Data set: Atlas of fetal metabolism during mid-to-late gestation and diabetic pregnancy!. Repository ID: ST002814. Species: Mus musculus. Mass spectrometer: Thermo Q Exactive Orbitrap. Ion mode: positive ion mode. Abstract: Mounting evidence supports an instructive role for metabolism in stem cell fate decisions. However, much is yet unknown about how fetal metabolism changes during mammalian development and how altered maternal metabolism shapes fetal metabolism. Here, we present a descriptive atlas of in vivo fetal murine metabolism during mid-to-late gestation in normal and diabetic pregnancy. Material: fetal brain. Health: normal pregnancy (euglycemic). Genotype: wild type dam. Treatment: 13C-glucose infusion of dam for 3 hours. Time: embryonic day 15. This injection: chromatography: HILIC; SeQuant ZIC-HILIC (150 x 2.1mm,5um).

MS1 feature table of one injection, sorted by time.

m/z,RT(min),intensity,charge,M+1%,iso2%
205.1081,24.83,3.8e3,-,-,-
347.1954,24.83,3.3e3,-,-,-
247.2259,24.95,3.5e3,-,-,-
267.1706,24.95,3.5e3,-,-,-
212.0729,25.01,8.9e3,-,-,-
239.2367,25.07,5.3e3,-,-,-
332.3302,25.07,4.0e3,-,-,-
294.1325,25.07,3.8e3,-,-,-
331.1850,25.07,3.4e3,-,-,-
171.2079,25.07,3.2e3,-,-,-
171.1046,25.14,5.4e3,-,-,-
104.0989,25.14,4.6e3,-,-,-
240.1352,25.14,3.7e3,-,-,-
212.0151,25.20,2.2e4,-,-,-
194.1287,25.20,3.5e3,-,-,-
380.1902,25.20,3.2e3,-,-,-
230.2473,25.26,5.9e4,1,16,-
304.2989,25.26,1.3e4,-,-,-
212.1164,25.26,7.6e3,-,-,-
113.0599,25.26,3.5e3,-,-,-
262.2371,25.26,3.5e3,-,-,-
154.1223,25.32,4.1e3,-,-,-
324.1432,25.32,3.9e3,-,-,-
212.1302,25.38,2.1e4,-,-,-
223.1684,25.38,4.1e3,-,-,-
167.0814,25.38,4.1e3,-,-,-
171.0529,25.44,1.1e4,-,-,-
171.1201,25.44,7.3e3,-,-,-
243.1947,25.44,4.3e3,-,-,-
190.1435,25.44,3.5e3,-,-,-
239.0397,25.50,4.5e3,-,-,-
526.4299,25.50,4.4e3,-,-,-
316.2835,25.50,4.1e3,-,-,-
245.2102,25.50,4.0e3,-,-,-
82.0531,25.50,3.9e3,-,-,-
327.1694,25.50,3.8e3,-,-,-
89.0714,25.56,4.3e3,-,-,-
192.1380,25.56,3.8e3,-,-,-
239.1484,25.62,6.9e3,-,-,-
225.1839,25.62,3.9e3,-,-,-
212.0158,25.68,2.4e4,-,-,-
171.1711,25.68,1.3e4,-,-,-
285.1798,25.68,4.6e3,-,-,-
179.1063,25.68,4.3e3,-,-,-
309.1799,25.68,4.1e3,-,-,-
257.2213,25.68,3.9e3,-,-,-
138.0547,25.68,3.7e3,-,-,-
205.1432,25.68,3.3e3,-,-,-
202.2161,25.74,2.7e4,-,-,-
228.2680,25.74,8.0e3,-,-,-
171.0554,25.74,6.1e3,-,-,-
241.1790,25.74,4.4e3,-,-,-
215.1385,25.74,3.7e3,-,-,-
330.2163,25.74,3.5e3,-,-,-
241.2157,25.79,4.1e3,-,-,-
344.0334,25.79,4.0e3,-,-,-
145.9852,25.79,3.9e3,-,-,-
331.1852,25.79,3.6e3,-,-,-
211.0963,25.79,3.4e3,-,-,-
113.0599,25.79,3.3e3,-,-,-
171.1052,25.85,6.1e3,-,-,-
319.1655,25.85,4.4e3,-,-,-
410.1829,25.85,4.3e3,-,-,-
91.0546,25.85,4.1e3,-,-,-
251.1269,25.85,4.1e3,-,-,-
254.1492,25.85,3.9e3,-,-,-
366.2094,25.85,3.9e3,-,-,-
247.2260,25.85,3.9e3,-,-,-
306.2990,25.85,3.9e3,-,-,-
149.0596,25.85,3.7e3,-,-,-
112.0507,25.85,3.6e3,-,-,-
242.1382,25.85,3.3e3,-,-,-
341.2171,25.91,5.3e3,-,-,-
224.0910,25.97,4.4e3,-,-,-
199.0964,25.97,4.3e3,-,-,-
242.1745,25.97,4.0e3,-,-,-
326.2064,25.97,3.9e3,-,-,-
123.1168,25.97,3.7e3,-,-,-
164.1360,26.04,3.9e3,-,-,-
294.1326,26.04,3.7e3,-,-,-
214.2524,26.10,4.9e3,-,-,-
324.1432,26.10,4.1e3,-,-,-
230.2105,26.10,3.2e3,-,-,-
468.3879,26.15,4.4e3,-,-,-
462.1448,26.15,3.9e3,-,-,-
214.2162,26.21,6.0e3,-,-,-
212.1270,26.27,4.1e4,-,-,-
200.2368,26.27,7.7e3,-,-,-
87.0445,26.27,4.1e3,-,-,-
194.1540,26.33,7.3e3,-,-,-
213.1953,26.33,6.5e3,-,-,-
198.1487,26.33,3.7e3,-,-,-
240.1224,26.39,3.9e3,-,-,-
158.1901,26.44,3.2e4,-,-,-
190.1160,26.44,3.8e3,-,-,-
212.0605,26.51,4.0e4,-,-,-
186.2214,26.51,3.9e4,-,-,-
174.1849,26.51,5.7e3,-,-,-
239.0979,26.51,4.1e3,-,-,-
240.1352,26.51,3.9e3,-,-,-
287.2208,26.51,3.5e3,-,-,-
245.2102,26.56,4.3e3,-,-,-
218.2112,26.56,3.8e3,-,-,-
139.0752,26.56,3.5e3,-,-,-
380.1900,26.63,3.7e3,-,-,-
212.1747,26.69,4.8e4,-,-,-
187.2245,26.69,5.0e3,-,-,-
87.0445,26.69,4.0e3,-,-,-
141.0656,26.69,3.5e3,-,-,-
212.1036,26.74,1.9e4,-,-,-
212.0760,26.74,6.8e3,-,-,-
433.0406,26.74,3.6e3,-,-,-
159.0649,26.74,3.6e3,-,-,-
113.0599,26.81,4.4e3,-,-,-
380.3359,26.81,4.0e3,-,-,-
171.1202,26.86,7.6e3,-,-,-
333.1883,26.86,3.4e3,-,-,-
206.1021,26.86,3.4e3,-,-,-
212.1291,26.91,4.4e4,-,-,-
104.0824,26.91,5.6e3,-,-,-
268.1030,26.91,4.1e3,-,-,-
254.1493,26.91,3.7e3,-,-,-
421.3207,26.98,4.9e3,-,-,-
118.0726,26.98,4.5e3,-,-,-
570.4559,26.98,4.0e3,-,-,-
223.1684,26.98,3.9e3,-,-,-
212.0583,27.03,3.2e4,-,-,-
118.1004,27.03,4.5e3,-,-,-
201.1481,27.09,4.1e3,-,-,-
212.1261,27.15,4.1e4,-,-,-
215.1385,27.15,5.4e3,-,-,-
188.1753,27.15,4.2e3,-,-,-
212.0750,27.21,6.1e3,-,-,-
224.0910,27.21,3.9e3,-,-,-
150.0760,27.32,4.1e3,-,-,-
196.1176,27.38,4.0e3,-,-,-
199.0962,27.38,3.5e3,-,-,-
382.0394,27.44,3.6e3,-,-,-
178.1151,27.56,3.9e3,-,-,-
166.0642,27.56,3.8e3,-,-,-
216.2318,27.61,4.3e3,-,-,-
